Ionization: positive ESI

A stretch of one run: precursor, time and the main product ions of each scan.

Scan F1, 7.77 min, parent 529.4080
Ion m/z | int
80.950 | 5
81.043 | 6
83.084 | 6
113.058 | 5
143.106 | 4
155.010 | 4
181.083 | 5
195.138 | 6
250.990 | 5
325.024 | 6
339.147 | 4
342.315 | 7
355.301 | 4
435.216 | 4
449.333 | 4
468.079 | 5
470.366 | 5
472.345 | 9
487.350 | 4
526.326 | 15
527.333 | 14
527.377 | 4
529.410 | 100

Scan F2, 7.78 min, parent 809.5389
Ion m/z | int
169.077 | 1
239.115 | 1
293.202 | 1
375.199 | 1
437.240 | 1
479.265 | 1
537.350 | 1
783.146 | 1
800.664 | 1
805.597 | 1
806.558 | 1
806.592 | 1
807.554 | 1
809.540 | 100

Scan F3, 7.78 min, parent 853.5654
Ion m/z | int
85.097 | 1
132.981 | 1
152.077 | 1
182.069 | 1
191.105 | 1
201.079 | 1
209.135 | 1
218.069 | 1
243.119 | 1
281.136 | 1
345.189 | 1
351.250 | 1
417.768 | 1
459.001 | 1
483.293 | 1
494.297 | 1
523.284 | 1
562.351 | 1
572.158 | 1
648.362 | 1
653.432 | 1
671.359 | 1
685.388 | 1
733.486 | 1
849.605 | 1
850.507 | 1
850.571 | 1
853.565 | 100

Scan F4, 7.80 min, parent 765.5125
Ion m/z | int
175.073 | 1
327.231 | 1
391.199 | 1
761.515 | 1
763.335 | 1
765.514 | 100

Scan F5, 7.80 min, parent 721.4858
Ion m/z | int
133.085 | 1
169.087 | 1
191.066 | 1
199.111 | 1
256.816 | 1
263.140 | 1
354.144 | 1
369.275 | 1
393.276 | 1
399.289 | 1
402.310 | 1
416.281 | 1
453.324 | 1
461.109 | 1
485.437 | 1
520.886 | 2
545.380 | 1
584.993 | 1
652.908 | 1
686.427 | 1
690.247 | 1
701.501 | 1
718.452 | 1
718.487 | 1
718.545 | 1
719.452 | 1
719.488 | 1
721.487 | 100

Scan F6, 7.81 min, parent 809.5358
Ion m/z | int
159.104 | 1
184.078 | 2
227.128 | 1
271.149 | 1
287.149 | 1
290.226 | 1
301.943 | 1
306.934 | 1
375.203 | 1
379.050 | 1
397.008 | 1
416.924 | 1
422.216 | 1
453.335 | 1
475.347 | 1
495.274 | 1
511.016 | 1
535.074 | 1
545.280 | 1
603.570 | 1
627.317 | 1
642.113 | 1
721.149 | 1
781.858 | 1
805.594 | 2
807.492 | 1
807.576 | 1
809.541 | 100

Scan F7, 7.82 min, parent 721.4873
Ion m/z | int
113.136 | 1
163.110 | 1
303.140 | 1
680.970 | 1
719.471 | 1
721.487 | 100

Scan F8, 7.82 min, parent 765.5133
Ion m/z | int
123.064 | 1
155.064 | 1
156.071 | 1
162.103 | 1
183.101 | 1
201.104 | 1
244.131 | 1
288.147 | 1
320.811 | 1
351.238 | 1
354.194 | 1
356.974 | 1
358.272 | 1
483.364 | 1
484.361 | 1
501.787 | 1
533.852 | 1
534.540 | 1
534.900 | 1
577.513 | 1
598.822 | 1
658.772 | 1
667.456 | 1
759.309 | 1
762.523 | 1
762.583 | 1
763.538 | 2
765.514 | 100

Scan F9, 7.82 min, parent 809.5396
Ion m/z | int
133.075 | 1
137.062 | 1
143.087 | 1
149.051 | 1
169.978 | 1
177.111 | 1
184.071 | 1
207.999 | 1
221.107 | 1
247.107 | 1
265.177 | 1
280.160 | 1
322.012 | 1
355.053 | 1
358.280 | 1
444.972 | 1
449.313 | 1
470.205 | 1
475.968 | 1
565.877 | 1
568.028 | 2
597.392 | 1
628.349 | 1
788.569 | 1
805.406 | 2
805.600 | 1
807.560 | 3
809.535 | 100

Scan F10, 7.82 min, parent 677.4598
Ion m/z | int
123.077 | 1
123.119 | 1
163.111 | 1
199.096 | 1
203.182 | 2
214.989 | 1
244.216 | 1
298.217 | 1
311.131 | 1
312.895 | 1
321.051 | 1
327.283 | 1
363.170 | 1
444.691 | 1
482.294 | 1
509.958 | 1
527.391 | 1
595.430 | 1
607.058 | 1
617.457 | 1
666.643 | 1
674.385 | 1
674.506 | 1
675.372 | 1
675.414 | 1
677.458 | 100

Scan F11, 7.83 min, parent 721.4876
Ion m/z | int
108.046 | 1
117.108 | 1
161.017 | 1
184.085 | 1
214.115 | 1
219.008 | 1
257.139 | 1
284.832 | 1
347.169 | 1
361.205 | 1
400.145 | 1
413.756 | 1
419.189 | 1
437.353 | 1
446.367 | 1
468.155 | 1
496.252 | 1
503.345 | 1
553.309 | 1
569.444 | 1
601.465 | 1
668.989 | 1
701.508 | 1
705.490 | 1
718.540 | 1
719.435 | 1
719.505 | 2
721.486 | 100

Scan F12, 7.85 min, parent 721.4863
Ion m/z | int
124.074 | 1
133.082 | 1
169.084 | 1
184.071 | 1
185.977 | 1
187.139 | 1
195.115 | 1
259.098 | 1
275.058 | 1
298.915 | 1
315.993 | 1
329.204 | 1
375.306 | 1
391.210 | 1
393.225 | 1
436.791 | 1
470.113 | 1
505.189 | 1
551.506 | 1
555.270 | 1
617.907 | 1
664.422 | 1
717.465 | 1
717.541 | 1
718.459 | 1
718.522 | 2
719.776 | 1
721.487 | 100

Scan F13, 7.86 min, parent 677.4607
Ion m/z | int
120.093 | 1
133.085 | 1
155.070 | 1
171.062 | 1
184.895 | 1
205.129 | 1
213.106 | 1
218.071 | 1
258.125 | 1
289.135 | 1
320.241 | 1
331.170 | 1
333.174 | 1
429.317 | 1
459.330 | 1
478.303 | 1
500.295 | 1
505.346 | 1
507.347 | 1
640.932 | 1
643.287 | 1
656.491 | 1
672.388 | 1
673.463 | 1
674.416 | 1
675.440 | 1
675.504 | 1
677.459 | 100

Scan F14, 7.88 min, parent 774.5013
Ion m/z | int
89.061 | 7
155.099 | 3
166.086 | 3
199.122 | 3
221.136 | 3
251.033 | 3
278.122 | 3
291.208 | 3
295.154 | 3
309.202 | 3
311.066 | 5
336.256 | 4
459.317 | 6
459.988 | 3
563.278 | 3
599.409 | 3
622.427 | 3
646.447 | 3
671.439 | 2
700.511 | 3
768.351 | 3
770.471 | 3
770.976 | 3
771.506 | 4
771.585 | 3
772.023 | 8
772.522 | 5
774.506 | 100

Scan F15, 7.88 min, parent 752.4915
Ion m/z | int
89.059 | 5
102.067 | 2
133.087 | 6
173.094 | 2
177.092 | 3
211.095 | 2
212.154 | 2
243.153 | 2
265.166 | 2
339.193 | 2
347.273 | 2
364.213 | 2
380.800 | 2
394.448 | 2
434.327 | 2
484.218 | 2
663.621 | 3
720.544 | 2
724.249 | 2
728.014 | 2
741.992 | 2
748.504 | 3
749.134 | 2
749.426 | 2
749.518 | 3
750.005 | 12
750.513 | 7
752.488 | 100

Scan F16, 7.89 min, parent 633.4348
Ion m/z | int
133.102 | 1
189.061 | 1
190.902 | 1
191.026 | 1
217.894 | 1
251.134 | 1
259.120 | 1
293.109 | 1
306.171 | 1
330.221 | 1
357.076 | 1
437.333 | 1
450.083 | 1
459.319 | 1
507.744 | 1
513.974 | 1
538.665 | 1
568.347 | 1
593.305 | 1
600.367 | 1
613.405 | 1
615.421 | 1
625.750 | 1
627.309 | 1
630.360 | 1
630.428 | 2
631.522 | 1
633.433 | 100

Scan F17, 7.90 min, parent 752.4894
Ion m/z | int
89.059 | 4
117.091 | 3
138.133 | 3
166.090 | 3
173.077 | 3
184.067 | 2
184.895 | 3
192.125 | 2
215.148 | 3
228.126 | 3
271.065 | 4
299.233 | 3
311.134 | 2
341.335 | 2
347.145 | 4
415.278 | 3
427.772 | 2
453.353 | 2
529.326 | 3
619.516 | 2
619.711 | 2
716.646 | 3
738.697 | 3
748.524 | 5
749.521 | 3
750.006 | 14
750.495 | 10
752.487 | 100

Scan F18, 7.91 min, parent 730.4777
Ion m/z | int
111.116 | 2
133.083 | 4
177.112 | 4
219.121 | 1
221.119 | 1
225.184 | 1
265.169 | 4
341.338 | 1
342.204 | 2
349.178 | 1
358.277 | 1
421.240 | 1
423.302 | 1
454.269 | 1
471.359 | 1
606.021 | 1
658.364 | 1
672.156 | 2
697.461 | 1
710.907 | 1
719.986 | 1
722.401 | 1
727.152 | 1
727.528 | 2
727.994 | 5
728.495 | 8
730.476 | 100

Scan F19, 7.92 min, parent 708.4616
Ion m/z | int
89.048 | 1
113.061 | 2
133.085 | 2
161.114 | 1
175.098 | 1
177.116 | 4
190.112 | 1
221.138 | 2
227.096 | 1
270.004 | 1
276.162 | 1
298.316 | 2
315.148 | 2
315.186 | 1
325.267 | 2
385.368 | 2
429.311 | 1
551.367 | 1
610.259 | 2
645.538 | 1
668.931 | 1
697.030 | 1
703.334 | 1
705.469 | 2
705.509 | 2
705.985 | 9
706.479 | 4
708.463 | 100

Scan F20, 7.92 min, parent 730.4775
Ion m/z | int
89.057 | 3
111.072 | 2
117.096 | 1
133.086 | 8
155.097 | 2
164.106 | 2
175.103 | 1
176.994 | 1
177.114 | 3
209.192 | 2
243.153 | 1
287.181 | 3
295.249 | 1
299.178 | 2
352.265 | 1
463.251 | 1
496.811 | 1
528.027 | 2
541.295 | 2
571.831 | 1
597.889 | 2
663.509 | 2
702.663 | 2
719.478 | 2
727.197 | 2
727.996 | 4
728.509 | 5
730.475 | 100

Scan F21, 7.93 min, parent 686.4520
Ion m/z | int
89.058 | 2
102.076 | 2
117.092 | 2
133.085 | 2
144.078 | 2
155.100 | 1
161.117 | 1
168.126 | 1
177.113 | 5
199.130 | 1
205.083 | 1
243.148 | 2
243.172 | 1
253.301 | 1
265.168 | 1
266.170 | 1
320.232 | 1
353.289 | 1
386.373 | 1
441.268 | 1
524.391 | 1
666.040 | 1
675.455 | 1
675.952 | 2
683.426 | 1
683.969 | 5
684.473 | 5
686.450 | 100

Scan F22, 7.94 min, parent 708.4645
Ion m/z | int
121.105 | 1
133.088 | 3
155.101 | 1
177.109 | 2
219.178 | 1
221.125 | 1
234.885 | 2
265.132 | 1
265.163 | 2
267.179 | 1
270.978 | 1
385.372 | 1
398.224 | 1
485.319 | 1
507.341 | 2
637.310 | 1
673.850 | 2
676.461 | 2
697.471 | 2
704.504 | 1
705.478 | 2
705.511 | 2
705.915 | 1
705.997 | 6
706.361 | 2
706.450 | 1
706.504 | 3
708.462 | 100

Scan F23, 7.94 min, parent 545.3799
Ion m/z | int
99.117 | 1
282.144 | 1
318.180 | 1
411.347 | 1
429.208 | 2
437.310 | 1
439.190 | 1
465.279 | 1
507.346 | 1
508.350 | 1
512.188 | 1
524.891 | 1
542.401 | 1
543.296 | 1
543.401 | 1
545.383 | 100

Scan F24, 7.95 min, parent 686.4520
Ion m/z | int
89.063 | 2
166.092 | 1
186.121 | 1
188.014 | 1
209.086 | 1
221.138 | 4
227.127 | 1
243.153 | 1
265.161 | 1
274.884 | 1
281.240 | 1
297.322 | 1
304.255 | 1
320.181 | 1
324.093 | 1
345.284 | 2
387.274 | 1
589.415 | 1
653.948 | 1
654.426 | 2
666.424 | 1
674.836 | 1
675.977 | 2
682.928 | 1
683.973 | 6
684.374 | 1
684.473 | 7
686.451 | 100

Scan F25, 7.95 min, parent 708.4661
Ion m/z | int
89.063 | 2
166.091 | 1
175.136 | 2
177.108 | 5
184.066 | 2
199.125 | 3
216.154 | 1
221.138 | 1
252.090 | 3
265.166 | 2
295.686 | 2
303.249 | 2
384.136 | 2
401.288 | 2
402.295 | 2
443.374 | 2
483.371 | 2
541.808 | 2
567.193 | 1
591.909 | 1
642.280 | 2
649.438 | 1
705.457 | 3
705.527 | 3
705.982 | 4
706.488 | 5
706.959 | 3
708.465 | 100

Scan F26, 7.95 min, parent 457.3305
Ion m/z | int
85.100 | 4
95.084 | 3
109.095 | 3
129.058 | 3
132.093 | 2
142.087 | 3
161.133 | 2
165.012 | 2
188.130 | 3
203.178 | 4
223.237 | 3
227.164 | 3
237.138 | 3
267.159 | 3
283.239 | 2
301.217 | 2
317.790 | 3
338.311 | 2
339.294 | 2
341.186 | 3
381.322 | 3
383.929 | 2
415.370 | 5
420.389 | 3
437.339 | 5
439.351 | 3
441.369 | 5
457.330 | 100

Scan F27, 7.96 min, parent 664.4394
Ion m/z | int
87.046 | 1
89.060 | 2
133.087 | 3
155.100 | 1
184.078 | 1
199.131 | 1
221.145 | 1
227.133 | 1
243.156 | 2
325.282 | 1
335.272 | 1
341.347 | 1
347.279 | 1
380.286 | 1
385.225 | 1
385.365 | 1
475.328 | 1
538.321 | 1
593.667 | 1
641.908 | 1
647.879 | 1
653.436 | 1
654.452 | 1
661.488 | 1
661.960 | 4
662.127 | 1
662.460 | 3
664.439 | 100

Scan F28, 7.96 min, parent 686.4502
Ion m/z | int
89.059 | 3
93.071 | 1
133.082 | 4
134.083 | 1
203.097 | 2
207.047 | 1
221.147 | 2
231.034 | 1
249.112 | 1
257.100 | 2
278.205 | 1
287.175 | 2
385.243 | 1
442.426 | 1
494.300 | 2
513.379 | 1
535.756 | 1
559.953 | 2
620.929 | 2
622.356 | 1
629.358 | 1
664.992 | 2
675.450 | 2
675.490 | 2
683.980 | 4
684.474 | 4
684.542 | 2
686.451 | 100

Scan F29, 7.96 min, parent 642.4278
Ion m/z | int
85.101 | 1
90.063 | 1
102.066 | 2
111.070 | 1
134.086 | 3
146.100 | 2
155.104 | 1
173.080 | 1
177.118 | 2
182.124 | 1
221.140 | 1
232.131 | 2
283.168 | 2
421.821 | 1
446.328 | 1
457.317 | 2
487.303 | 1
585.288 | 2
610.442 | 1
625.360 | 2
625.491 | 1
631.438 | 2
638.904 | 1
639.436 | 1
639.934 | 3
640.338 | 1
640.467 | 2
642.425 | 100

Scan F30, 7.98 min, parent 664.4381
Ion m/z | int
80.053 | 2
89.057 | 4
111.116 | 1
117.089 | 2
133.086 | 8
134.089 | 2
151.037 | 1
173.119 | 1
175.097 | 2
189.113 | 2
254.171 | 2
295.225 | 1
309.195 | 1
352.298 | 1
363.237 | 2
383.240 | 2
393.217 | 2
396.826 | 2
430.245 | 2
505.304 | 1
589.727 | 1
620.395 | 2
631.431 | 2
653.441 | 1
661.471 | 1
661.954 | 4
662.494 | 3
664.437 | 100

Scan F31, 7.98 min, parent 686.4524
Ion m/z | int
133.086 | 3
144.073 | 1
155.100 | 2
167.102 | 2
187.096 | 1
227.127 | 3
342.338 | 2
360.204 | 1
371.205 | 2
377.190 | 2
435.316 | 1
459.339 | 2
537.316 | 2
549.304 | 2
606.858 | 2
609.413 | 2
618.849 | 2
620.922 | 2
642.423 | 3
643.406 | 2
672.284 | 2
672.526 | 2
675.966 | 3
683.424 | 1
683.470 | 1
683.975 | 3
684.464 | 6
686.451 | 100

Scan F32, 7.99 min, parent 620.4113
Ion m/z | int
229.920 | 6
243.943 | 7
244.925 | 5
245.938 | 15
246.918 | 5
247.934 | 10
248.917 | 6
267.942 | 7
269.935 | 8
274.931 | 7
285.952 | 7
287.948 | 8
289.946 | 6
329.956 | 5
331.952 | 10
349.959 | 5
351.961 | 6
352.944 | 5
393.972 | 8
413.974 | 15
415.973 | 7
455.982 | 6
475.996 | 12
477.990 | 16
540.007 | 35
541.006 | 6
558.019 | 11
620.411 | 100

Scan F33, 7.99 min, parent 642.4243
Ion m/z | int
80.952 | 1
89.058 | 3
133.086 | 1
159.100 | 1
166.054 | 1
169.125 | 1
171.018 | 1
177.111 | 1
188.104 | 3
210.122 | 1
219.122 | 1
243.171 | 1
285.171 | 1
297.321 | 1
298.176 | 1
343.165 | 1
353.220 | 1
439.242 | 1
441.258 | 1
486.303 | 1
568.954 | 1
631.443 | 1
631.929 | 2
632.946 | 1
639.345 | 1
639.938 | 3
640.441 | 2
642.424 | 100

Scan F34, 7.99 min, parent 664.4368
Ion m/z | int
89.056 | 3
99.106 | 1
119.091 | 1
133.085 | 4
144.077 | 1
166.089 | 1
175.095 | 1
177.113 | 2
193.080 | 1
221.135 | 1
284.182 | 1
287.181 | 1
333.183 | 1
333.799 | 1
351.155 | 1
356.284 | 1
381.140 | 1
456.248 | 2
471.315 | 1
500.249 | 1
541.451 | 1
558.019 | 1
599.392 | 2
653.437 | 2
661.469 | 2
662.007 | 3
662.467 | 4
664.438 | 100

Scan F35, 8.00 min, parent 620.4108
Ion m/z | int
204.974 | 4
243.941 | 6
245.937 | 11
246.921 | 4
247.933 | 4
265.946 | 4
267.940 | 4
269.937 | 6
274.933 | 5
287.948 | 6
289.940 | 6
290.924 | 4
292.927 | 5
311.947 | 5
331.955 | 8
349.963 | 4
351.959 | 6
352.947 | 4
393.969 | 11
411.982 | 4
413.976 | 7
415.974 | 5
455.985 | 6
475.992 | 8
477.992 | 10
540.006 | 28
558.015 | 15
620.410 | 100

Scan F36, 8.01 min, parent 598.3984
Ion m/z | int
85.102 | 1
89.057 | 1
133.085 | 8
137.060 | 1
146.096 | 1
162.903 | 1
177.114 | 2
199.124 | 2
203.139 | 1
221.140 | 1
253.288 | 2
292.985 | 1
310.327 | 1
380.288 | 1
386.374 | 1
398.973 | 1
435.176 | 1
461.265 | 1
461.757 | 1
462.264 | 1
533.354 | 1
545.340 | 1
554.247 | 1
569.302 | 1
587.417 | 1
595.931 | 3
596.425 | 1
598.398 | 100

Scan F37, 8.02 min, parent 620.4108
Ion m/z | int
204.974 | 5
212.914 | 6
229.925 | 6
243.940 | 10
245.938 | 17
246.922 | 9
247.933 | 11
248.916 | 7
267.939 | 6
269.938 | 8
274.931 | 5
287.948 | 10
289.942 | 10
291.939 | 8
309.954 | 9
329.961 | 5
331.952 | 13
351.958 | 8
373.965 | 5
393.973 | 20
413.981 | 13
415.976 | 7
455.985 | 10
475.995 | 11
477.988 | 17
540.004 | 35
558.016 | 12
620.411 | 100

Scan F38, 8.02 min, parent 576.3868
Ion m/z | int
89.058 | 4
113.130 | 2
133.085 | 10
161.020 | 1
169.199 | 1
173.073 | 1
177.115 | 5
179.137 | 1
188.101 | 3
199.126 | 2
221.137 | 4
251.175 | 2
265.171 | 1
276.156 | 1
357.213 | 2
377.215 | 3
402.793 | 1
406.254 | 1
415.261 | 1
439.255 | 1
517.346 | 1
520.329 | 1
545.299 | 1
565.467 | 2
565.890 | 1
573.425 | 2
574.424 | 1
576.386 | 100

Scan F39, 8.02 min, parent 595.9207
Ion m/z | int
111.115 | 31
133.083 | 100
188.105 | 39
199.095 | 24
199.125 | 65
223.065 | 26
223.130 | 27
230.143 | 32
232.130 | 61
250.899 | 27
331.176 | 30
331.298 | 27
332.229 | 27
333.275 | 29
336.268 | 55
355.082 | 29
427.967 | 26
439.263 | 48
441.281 | 41
459.411 | 30
558.413 | 31
565.420 | 38
573.076 | 27
579.416 | 31
581.294 | 26
587.424 | 33
587.908 | 45
595.914 | 79

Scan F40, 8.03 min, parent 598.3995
Ion m/z | int
85.101 | 1
89.062 | 1
91.063 | 1
133.088 | 2
137.129 | 1
162.913 | 1
178.097 | 1
179.115 | 1
221.134 | 2
254.146 | 1
257.194 | 1
283.177 | 2
299.255 | 1
336.757 | 1
401.028 | 1
419.271 | 1
461.317 | 1
509.262 | 1
559.285 | 1
561.034 | 1
565.348 | 1
576.925 | 1
587.398 | 3
595.331 | 1
595.678 | 1
595.924 | 1
596.282 | 1
598.399 | 100

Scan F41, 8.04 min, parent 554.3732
Ion m/z | int
80.952 | 1
85.100 | 2
89.060 | 3
99.119 | 1
124.087 | 2
133.086 | 4
146.102 | 3
158.988 | 1
159.094 | 2
164.104 | 3
199.130 | 4
221.140 | 4
254.143 | 2
255.210 | 2
263.093 | 1
265.196 | 1
377.220 | 2
403.377 | 2
448.426 | 2
492.018 | 2
492.441 | 2
533.990 | 1
535.447 | 1
543.388 | 2
551.889 | 3
552.338 | 2
552.400 | 2
554.371 | 100

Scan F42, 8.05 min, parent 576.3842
Ion m/z | int
82.944 | 1
89.060 | 1
124.084 | 1
133.090 | 3
188.105 | 1
197.078 | 1
199.133 | 2
223.090 | 1
233.134 | 1
283.173 | 1
311.212 | 1
320.180 | 1
328.235 | 1
333.192 | 2
379.227 | 1
390.874 | 2
402.286 | 1
403.329 | 1
450.782 | 1
462.370 | 1
493.412 | 1
495.066 | 1
546.085 | 1
573.406 | 2
573.471 | 1
573.904 | 3
574.400 | 1
576.384 | 100

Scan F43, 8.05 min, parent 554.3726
Ion m/z | int
89.059 | 3
111.077 | 2
124.082 | 2
133.083 | 4
155.101 | 2
164.109 | 2
177.072 | 1
177.110 | 1
188.103 | 5
198.130 | 1
199.129 | 2
219.128 | 1
280.935 | 1
298.165 | 2
311.034 | 1
314.031 | 1
346.931 | 1
358.281 | 1
379.998 | 1
417.737 | 2
423.291 | 1
481.258 | 1
538.447 | 1
543.374 | 1
543.890 | 1
544.889 | 1
551.380 | 2
554.374 | 100

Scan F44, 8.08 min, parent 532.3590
Ion m/z | int
89.060 | 5
107.071 | 1
121.102 | 1
144.079 | 1
155.097 | 2
155.183 | 1
177.087 | 1
177.117 | 1
221.133 | 1
245.147 | 1
261.170 | 1
265.169 | 1
267.116 | 1
276.160 | 1
287.683 | 1
333.184 | 1
341.303 | 2
394.999 | 1
397.247 | 1
406.751 | 1
416.989 | 2
428.027 | 1
480.313 | 1
520.980 | 1
521.860 | 1
529.340 | 1
530.373 | 1
532.358 | 100

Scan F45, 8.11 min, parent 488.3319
Ion m/z | int
80.054 | 5
89.062 | 4
133.086 | 2
151.096 | 4
165.094 | 3
175.093 | 3
177.112 | 4
184.894 | 3
197.085 | 3
205.075 | 4
208.994 | 2
210.111 | 4
221.136 | 3
232.129 | 3
237.115 | 4
243.148 | 4
298.172 | 2
362.217 | 3
362.739 | 4
367.103 | 3
425.336 | 3
444.490 | 4
456.664 | 3
469.387 | 2
477.361 | 4
485.336 | 4
485.998 | 2
488.331 | 100

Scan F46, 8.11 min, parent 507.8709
Ion m/z | int
89.060 | 80
111.118 | 53
133.090 | 53
155.099 | 67
164.107 | 61
165.091 | 33
166.060 | 41
177.116 | 92
191.098 | 49
210.122 | 45
242.859 | 37
312.285 | 41
315.114 | 65
320.185 | 51
324.944 | 39
329.229 | 35
360.882 | 43
373.217 | 53
404.863 | 45
416.317 | 43
417.336 | 37
419.118 | 37
451.281 | 39
492.537 | 49
493.397 | 35
500.749 | 37
505.825 | 100
506.324 | 65

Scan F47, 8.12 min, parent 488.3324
Ion m/z | int
85.101 | 1
89.057 | 5
124.080 | 2
129.072 | 1
133.085 | 3
138.071 | 1
155.099 | 1
175.099 | 1
177.112 | 6
186.118 | 1
188.106 | 1
199.127 | 3
221.141 | 3
239.100 | 1
254.165 | 1
265.164 | 1
268.192 | 1
334.192 | 2
334.300 | 2
358.983 | 1
409.337 | 1
418.327 | 2
425.865 | 1
477.337 | 2
477.823 | 1
484.097 | 1
486.228 | 1
488.334 | 100

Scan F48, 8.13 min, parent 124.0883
Ion m/z | int
82.058 | 3
84.106 | 3
96.043 | 3
124.087 | 100

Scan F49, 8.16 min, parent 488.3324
Ion m/z | int
117.959 | 3
133.086 | 2
138.054 | 2
177.117 | 3
199.121 | 3
230.092 | 3
242.854 | 2
358.381 | 2
377.150 | 3
437.381 | 3
474.778 | 3
485.317 | 2
488.333 | 100

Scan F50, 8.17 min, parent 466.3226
Ion m/z | int
133.079 | 4
177.116 | 6
199.105 | 7
221.138 | 5
223.091 | 6
226.972 | 4
273.138 | 8
340.210 | 6
348.916 | 5
385.161 | 6
393.359 | 5
417.254 | 4
451.367 | 4
462.251 | 4
463.316 | 15
463.742 | 6
466.318 | 100

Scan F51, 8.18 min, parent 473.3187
Ion m/z | int
135.111 | 6
166.160 | 7
205.260 | 7
225.877 | 7
249.068 | 61
256.971 | 6
283.169 | 5
305.129 | 74
306.138 | 12
334.190 | 7
361.191 | 100
362.198 | 25
413.265 | 7
417.249 | 43
418.270 | 29
428.848 | 9
437.239 | 6
442.285 | 6
455.329 | 7
457.287 | 9
471.337 | 17
473.319 | 88
